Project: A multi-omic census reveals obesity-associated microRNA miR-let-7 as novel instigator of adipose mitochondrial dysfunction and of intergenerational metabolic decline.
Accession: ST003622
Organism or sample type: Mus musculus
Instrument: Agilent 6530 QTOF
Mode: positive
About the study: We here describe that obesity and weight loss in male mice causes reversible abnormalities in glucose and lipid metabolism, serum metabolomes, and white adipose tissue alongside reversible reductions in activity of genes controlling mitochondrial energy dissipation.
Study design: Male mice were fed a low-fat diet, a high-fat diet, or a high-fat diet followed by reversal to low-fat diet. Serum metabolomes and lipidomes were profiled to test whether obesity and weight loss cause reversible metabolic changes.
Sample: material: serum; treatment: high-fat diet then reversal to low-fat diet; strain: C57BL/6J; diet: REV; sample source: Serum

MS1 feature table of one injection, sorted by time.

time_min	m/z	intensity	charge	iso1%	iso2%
1.43	654.975	6.7e2	-	-	-
1.43	427.015	1.8e3	-	-	-
1.43	43.018	1.4e3	-	-	-
1.43	263.001	1.1e3	-	-	-
1.43	334.093	1.0e3	-	-	-
1.43	242.985	7.3e2	-	-	-
1.44	427.019	1.9e3	-	-	-
1.44	272.009	1.5e3	-	-	-
1.44	482.948	7.2e2	-	-	-
1.44	290.134	3.9e3	-	-	-
1.44	335.977	1.1e3	-	-	-
1.44	238.128	9.4e2	-	-	-
1.45	130.083	2.1e3	-	-	-
1.45	198.036	1.9e3	-	-	-
1.45	258.980	1.9e3	-	-	-
1.45	334.969	1.2e3	-	-	-
1.45	96.046	1.1e3	-	-	-
1.45	149.096	8.6e2	-	-	-
1.45	245.066	7.1e2	-	-	-
1.45	256.035	7.0e2	-	-	-
1.45	170.080	4.0e3	-	-	-
1.45	341.176	3.6e3	-	-	-
1.45	172.957	2.7e3	-	-	-
1.46	511.257	2.0e3	-	-	-
1.46	258.983	1.4e3	-	-	-
1.46	136.053	9.9e2	-	-	-
1.46	109.076	8.2e2	-	-	-
1.46	45.035	8.1e2	-	-	-
1.47	218.139	2.1e3	-	-	-
1.47	140.068	1.2e3	-	-	-
1.47	142.944	9.4e2	-	-	-
1.47	411.044	8.2e2	-	-	-
1.47	124.096	7.4e2	-	-	-
1.47	166.087	3.6e3	1	19	-
1.47	202.031	1.3e3	-	-	-
1.47	233.982	9.6e2	-	-	-
1.47	124.091	7.0e2	-	-	-
1.47	133.926	6.9e2	-	-	-
1.48	385.126	2.5e3	-	-	-
1.48	220.130	8.8e2	-	-	-
1.48	178.124	8.8e2	-	-	-
1.48	679.102	1.8e3	1	27	-
1.48	415.073	1.1e3	-	-	-
1.48	88.076	9.8e2	-	-	-
1.48	130.525	9.6e2	-	-	-
1.48	110.011	8.6e2	-	-	-
1.48	235.016	7.9e2	-	-	-
1.48	161.006	7.5e2	-	-	-
1.49	651.110	3.2e3	1	34	17
1.49	355.073	1.3e3	-	-	-
1.49	139.050	1.0e3	-	-	-
1.49	755.088	9.1e2	-	-	-
1.49	335.040	8.7e2	-	-	-
1.49	298.571	7.8e2	-	-	-
1.49	538.126	7.3e2	-	-	-
1.49	667.078	4.1e3	1	33	20
1.49	484.115	3.7e3	1	28	-
1.49	334.046	3.3e3	2	29	-
1.49	326.060	2.4e3	-	-	-
1.49	296.106	1.8e3	-	-	-
1.49	309.082	1.6e3	-	-	-
1.49	673.095	1.2e3	-	-	-
1.49	278.150	9.4e2	-	-	-
1.49	197.052	8.3e2	-	-	-
1.50	241.155	2.8e3	-	-	-
1.50	639.128	6.9e2	-	-	-
1.50	339.155	3.7e3	1	23	-
1.51	186.076	1.1e3	-	-	-
1.51	409.077	9.0e2	-	-	-
1.51	175.021	3.8e3	-	-	-
1.51	147.110	2.7e3	-	-	-
1.51	260.974	2.6e3	-	-	-
1.51	199.069	2.6e3	-	-	-
1.51	110.034	2.4e3	-	-	-
1.51	326.054	2.1e3	-	-	-
1.51	319.070	2.0e3	-	-	-
1.51	348.989	1.6e3	-	-	-
1.51	91.019	1.2e3	-	-	-
1.52	229.976	3.1e3	-	-	-
1.52	271.000	1.8e3	-	-	-
1.52	313.012	1.7e3	-	-	-
1.52	281.074	1.7e3	-	-	-
1.52	262.973	1.1e3	-	-	-
1.52	231.053	1.0e3	-	-	-
1.52	350.989	9.2e2	-	-	-
1.52	190.079	8.9e2	-	-	-
1.52	111.531	8.5e2	-	-	-
1.52	80.948	8.0e2	-	-	-
1.52	168.002	6.8e2	-	-	-
1.53	283.089	2.1e3	-	-	-
1.53	303.057	1.6e3	-	-	-
1.53	214.003	1.3e3	-	-	-
1.53	197.003	1.2e3	-	-	-
1.53	325.038	1.2e3	-	-	-
1.53	160.131	8.4e2	-	-	-
1.53	271.996	8.4e2	-	-	-
1.53	303.145	7.0e2	-	-	-
1.53	184.059	3.7e3	-	-	-
1.53	190.026	8.9e2	-	-	-
1.53	157.011	8.3e2	-	-	-
1.53	155.042	8.1e2	-	-	-
1.53	354.073	6.9e2	-	-	-
1.54	126.019	1.3e3	-	-	-
1.54	125.529	9.5e2	-	-	-
1.54	214.056	8.2e2	-	-	-
1.54	237.001	1.5e3	-	-	-
1.54	169.048	1.2e3	-	-	-
1.54	139.004	7.1e2	-	-	-
1.55	162.075	3.0e3	-	-	-
1.55	265.021	8.9e2	-	-	-
1.55	167.012	8.1e2	-	-	-
1.55	144.065	1.6e3	-	-	-
1.55	142.945	9.9e2	-	-	-
1.55	209.127	8.7e2	-	-	-
1.55	185.984	8.2e2	-	-	-
1.55	104.066	7.1e2	-	-	-
1.56	213.124	2.1e3	-	-	-
1.56	205.030	2.0e3	-	-	-
1.56	198.094	1.1e3	-	-	-
1.56	206.048	1.0e3	-	-	-
1.57	156.065	2.1e3	-	-	-
1.57	120.066	1.5e3	-	-	-
1.57	419.314	1.0e3	-	-	-
1.58	172.957	3.1e3	-	-	-
1.58	194.117	1.1e3	-	-	-
1.58	110.013	1.0e3	-	-	-
1.58	161.001	9.4e2	-	-	-
1.58	102.050	8.0e2	-	-	-
1.58	123.061	8.0e2	-	-	-
1.58	155.047	7.5e2	-	-	-
1.58	133.927	7.4e2	-	-	-
1.58	174.955	1.4e3	-	-	-
1.59	131.930	2.0e3	-	-	-
1.59	146.075	9.0e2	-	-	-
1.59	154.971	7.5e2	-	-	-
1.59	205.027	2.1e3	-	-	-
1.59	388.111	1.9e3	2	44	-
1.59	402.126	1.1e3	-	-	-
1.59	775.205	7.5e2	-	-	-
1.59	959.965	7.4e2	-	-	-
1.60	136.050	2.4e3	-	-	-
1.60	126.015	1.3e3	-	-	-
1.60	224.122	1.2e3	-	-	-
1.60	280.996	7.1e2	-	-	-
1.60	208.154	3.2e3	-	-	-
1.60	243.084	1.9e3	1	23	-
1.60	325.018	1.4e3	-	-	-
1.60	133.057	1.2e3	-	-	-
1.60	661.320	1.1e3	-	-	-
1.60	283.028	7.7e2	-	-	-
1.60	150.979	7.4e2	-	-	-
1.60	163.057	7.2e2	-	-	-
1.60	223.991	6.7e2	-	-	-
1.61	331.168	3.0e3	-	-	-
1.61	289.040	1.2e3	-	-	-
1.61	116.105	1.2e3	-	-	-
1.61	379.073	1.1e3	-	-	-
1.61	115.040	9.3e2	-	-	-
1.61	511.128	8.3e2	-	-	-
1.61	124.084	7.9e2	-	-	-
1.61	224.127	1.5e3	-	-	-
1.61	180.099	1.4e3	-	-	-
1.61	345.004	9.6e2	-	-	-
1.61	513.101	7.8e2	-	-	-
1.62	162.529	1.5e3	-	-	-
1.62	178.122	9.3e2	-	-	-
1.62	85.029	7.1e2	-	-	-
1.63	212.053	3.4e3	-	-	-
1.63	105.055	2.5e3	-	-	-
1.63	200.000	1.2e3	-	-	-
1.63	359.061	8.8e2	-	-	-
1.63	190.071	2.8e3	-	-	-
1.63	127.038	1.3e3	-	-	-
1.64	158.967	2.0e3	-	-	-
1.64	314.130	1.5e3	-	-	-
1.64	156.065	1.4e3	-	-	-
1.64	326.123	1.2e3	-	-	-
1.64	119.089	7.8e2	-	-	-
1.64	237.002	7.2e2	-	-	-
1.64	238.093	2.1e3	-	-	-
1.64	314.134	1.6e3	-	-	-
1.65	304.140	1.2e3	-	-	-
1.65	383.099	8.5e2	-	-	-
1.65	173.078	7.5e2	-	-	-
1.65	195.992	7.4e2	-	-	-
1.65	130.527	1.0e3	-	-	-
1.66	456.231	8.6e2	-	-	-
1.66	90.508	8.3e2	-	-	-
1.66	137.044	8.1e2	-	-	-
1.66	117.055	7.0e2	-	-	-
1.66	161.002	6.9e2	-	-	-
1.66	304.136	1.8e3	-	-	-
1.66	378.141	7.7e2	-	-	-
1.66	146.073	7.4e2	-	-	-
1.67	322.129	2.0e3	1	24	-
1.67	156.070	9.2e2	-	-	-
1.67	419.313	8.7e2	-	-	-
1.67	263.076	8.5e2	-	-	-
1.69	377.111	1.1e3	-	-	-
1.69	245.161	1.0e3	-	-	-
1.69	81.938	8.3e2	-	-	-
1.69	282.007	1.8e3	-	-	-
1.69	103.050	1.3e3	-	-	-
1.69	120.060	1.3e3	-	-	-
1.69	109.070	1.1e3	-	-	-
1.70	107.050	3.2e3	-	-	-
1.70	132.080	2.8e3	-	-	-
1.70	77.040	2.7e3	-	-	-
1.70	233.113	2.5e3	-	-	-
1.70	95.050	2.0e3	-	-	-
1.70	582.176	1.8e3	1	32	-
1.70	271.979	1.5e3	-	-	-
1.70	401.100	1.4e3	-	-	-
1.70	417.075	1.3e3	-	-	-
1.70	515.047	9.1e2	-	-	-
1.70	124.081	8.0e2	-	-	-
1.70	453.052	2.8e3	1	30	34
1.70	220.037	2.3e3	-	-	-
1.70	568.184	1.9e3	1	29	-
1.70	363.157	1.1e3	-	-	-
1.70	163.061	1.1e3	-	-	-
1.70	749.261	9.9e2	1	53	-
1.71	280.091	3.8e3	-	-	-
1.71	226.046	3.1e3	-	-	-
1.71	112.051	1.5e3	-	-	-
1.71	258.109	1.5e3	-	-	-
1.71	296.063	1.1e3	-	-	-
1.71	959.967	7.7e2	-	-	-
1.72	266.034	1.2e3	-	-	-
1.72	515.098	6.9e2	-	-	-
1.72	110.010	1.1e3	-	-	-
1.73	232.128	7.6e2	-	-	-
1.73	85.029	7.0e2	-	-	-
1.73	198.095	7.0e2	-	-	-
1.73	181.986	7.0e2	-	-	-
1.74	89.507	3.2e3	-	-	-
1.74	353.134	2.4e3	-	-	-
1.74	186.076	1.1e3	-	-	-
1.74	84.960	9.5e2	-	-	-
1.75	130.085	9.7e2	-	-	-
1.75	142.957	8.9e2	-	-	-
1.75	154.968	8.5e2	-	-	-
1.75	184.989	7.6e2	-	-	-
1.75	130.008	2.4e3	-	-	-
1.75	228.085	1.5e3	-	-	-
1.75	215.017	1.2e3	-	-	-
1.75	206.104	1.2e3	-	-	-
1.75	130.965	7.5e2	-	-	-
1.75	305.093	7.2e2	-	-	-
1.76	172.957	2.7e3	-	-	-
1.76	156.059	1.0e3	-	-	-
1.76	139.965	8.5e2	-	-	-
1.76	116.976	9.8e2	-	-	-
1.76	127.036	7.5e2	-	-	-
1.77	158.963	2.6e3	-	-	-
1.77	81.521	2.2e3	-	-	-
1.77	221.093	2.1e3	-	-	-
1.77	179.992	1.5e3	-	-	-
1.77	144.062	1.4e3	-	-	-
1.77	154.972	9.3e2	-	-	-
1.77	195.993	9.1e2	-	-	-
1.77	124.085	7.2e2	-	-	-
1.77	194.118	2.3e3	1	21	-
1.77	122.963	1.2e3	-	-	-
1.77	202.031	8.6e2	-	-	-
1.77	183.990	7.1e2	-	-	-
1.77	127.040	7.1e2	-	-	-
1.78	125.987	3.8e3	-	-	-
1.78	131.930	1.7e3	-	-	-
1.78	167.013	1.3e3	-	-	-
1.78	130.525	1.0e3	-	-	-
1.79	102.013	3.1e3	-	-	-
1.79	224.127	1.4e3	-	-	-
1.79	103.039	1.3e3	-	-	-
1.79	188.094	1.1e3	-	-	-
1.79	265.025	9.0e2	-	-	-
1.79	223.990	7.7e2	-	-	-
1.79	322.186	1.0e3	-	-	-
1.79	159.025	9.0e2	-	-	-
1.80	233.021	9.6e2	-	-	-
1.80	178.122	9.6e2	-	-	-
1.81	184.981	9.3e2	-	-	-
1.81	337.044	8.5e2	-	-	-
1.81	223.993	7.0e2	-	-	-
1.81	69.070	1.1e3	-	-	-
1.81	428.084	9.4e2	-	-	-
1.82	288.076	2.7e3	1	15	-
1.82	304.046	2.0e3	-	-	-
1.82	259.031	1.7e3	-	-	-
1.82	435.140	1.5e3	-	-	-
1.82	427.164	1.3e3	-	-	-
1.82	405.180	8.0e2	-	-	-
1.82	406.101	7.4e2	-	-	-
1.82	212.985	7.0e2	-	-	-
1.82	154.084	3.7e3	-	-	-
1.82	141.016	3.4e3	-	-	-
1.82	176.067	2.0e3	-	-	-
1.82	322.109	1.7e3	-	-	-
1.82	414.093	1.3e3	-	-	-
1.82	419.169	1.2e3	-	-	-
1.82	408.003	9.9e2	-	-	-
1.82	215.983	8.3e2	-	-	-
1.82	272.103	7.1e2	-	-	-
1.83	379.046	3.4e3	-	-	-
1.83	174.125	2.2e3	-	-	-
1.83	392.113	1.9e3	-	-	-
1.83	393.034	1.7e3	-	-	-
1.83	214.998	1.6e3	-	-	-
1.83	90.504	1.3e3	-	-	-
1.83	211.984	1.0e3	-	-	-
1.83	55.019	9.6e2	-	-	-
1.83	72.938	9.6e2	-	-	-
1.83	178.975	9.5e2	-	-	-
1.83	115.076	9.4e2	-	-	-
1.83	302.050	7.7e2	-	-	-
1.83	289.973	1.9e3	-	-	-
1.83	303.010	1.8e3	-	-	-
1.83	73.030	1.7e3	-	-	-
1.83	441.083	1.0e3	-	-	-
1.83	337.049	8.8e2	-	-	-
1.83	130.050	8.3e2	-	-	-
1.84	353.017	1.6e3	-	-	-
1.84	102.023	1.5e3	-	-	-
1.84	182.031	1.2e3	-	-	-
1.85	156.981	2.3e3	-	-	-
1.85	207.011	7.1e2	-	-	-
1.85	188.998	2.5e3	-	-	-
1.85	255.004	2.4e3	-	-	-
1.85	263.071	7.9e2	-	-	-
1.85	419.317	7.8e2	-	-	-
1.86	230.025	3.4e3	-	-	-
1.86	198.007	2.7e3	-	-	-
1.86	147.107	1.2e3	-	-	-
1.86	238.980	1.1e3	-	-	-
1.86	183.082	1.0e3	-	-	-
1.86	184.985	8.0e2	-	-	-
1.87	245.161	3.3e3	-	-	-
1.87	179.990	1.0e3	-	-	-
1.87	122.964	8.6e2	-	-	-
1.87	456.233	8.5e2	-	-	-
1.87	130.080	8.4e2	-	-	-
1.87	169.058	2.3e3	-	-	-
1.87	130.008	1.8e3	-	-	-
1.87	162.113	1.4e3	-	-	-
1.87	262.038	1.2e3	-	-	-
1.87	230.155	1.1e3	-	-	-
1.87	195.996	9.3e2	-	-	-
1.87	292.115	9.3e2	-	-	-
1.87	248.145	8.3e2	-	-	-
1.87	116.976	8.3e2	-	-	-
1.88	102.014	2.4e3	-	-	-
1.88	316.137	2.1e3	-	-	-
1.88	129.066	1.2e3	-	-	-
1.88	348.144	1.2e3	-	-	-
1.88	176.031	8.1e2	-	-	-
1.88	276.145	4.2e3	-	-	-
1.88	125.987	2.5e3	-	-	-
1.88	154.049	2.1e3	-	-	-
1.88	90.056	2.0e3	-	-	-
1.88	119.086	1.1e3	-	-	-
1.88	224.130	7.9e2	-	-	-
1.88	90.507	7.6e2	-	-	-
1.88	167.014	7.4e2	-	-	-
1.89	130.050	1.0e3	-	-	-
1.89	110.013	7.1e2	-	-	-
1.89	288.201	6.9e2	-	-	-
1.90	119.036	3.1e3	-	-	-
1.90	225.004	7.0e2	-	-	-
1.90	559.159	1.5e3	-	-	-
1.90	271.109	1.2e3	-	-	-
1.90	251.076	9.7e2	-	-	-
1.90	133.006	8.3e2	-	-	-
1.90	352.073	7.3e2	-	-	-
1.90	633.158	6.7e2	-	-	-
1.91	589.121	2.9e3	-	-	-
1.91	426.072	1.3e3	-	-	-
1.91	410.093	1.2e3	-	-	-
1.91	198.001	1.0e3	-	-	-
1.91	368.028	1.0e3	-	-	-
1.91	358.004	8.9e2	-	-	-
1.91	241.027	3.5e3	1	18	-
1.91	410.098	1.2e3	-	-	-
1.92	43.019	1.8e3	-	-	-
1.92	396.110	1.4e3	-	-	-
1.92	105.013	1.0e3	-	-	-
1.92	144.065	9.5e2	-	-	-
1.92	128.069	8.6e2	-	-	-
1.92	165.051	8.2e2	-	-	-
1.92	253.064	8.1e2	-	-	-
1.92	368.034	7.7e2	-	-	-
1.92	139.963	7.5e2	-	-	-
1.92	191.050	6.7e2	-	-	-
1.92	61.008	3.1e3	-	-	-
1.92	105.055	2.8e3	-	-	-
1.92	262.015	2.6e3	-	-	-
1.92	189.008	2.3e3	-	-	-
1.92	275.047	1.9e3	-	-	-
1.92	261.031	1.0e3	-	-	-
1.92	185.039	1.0e3	-	-	-
1.92	359.091	9.6e2	-	-	-
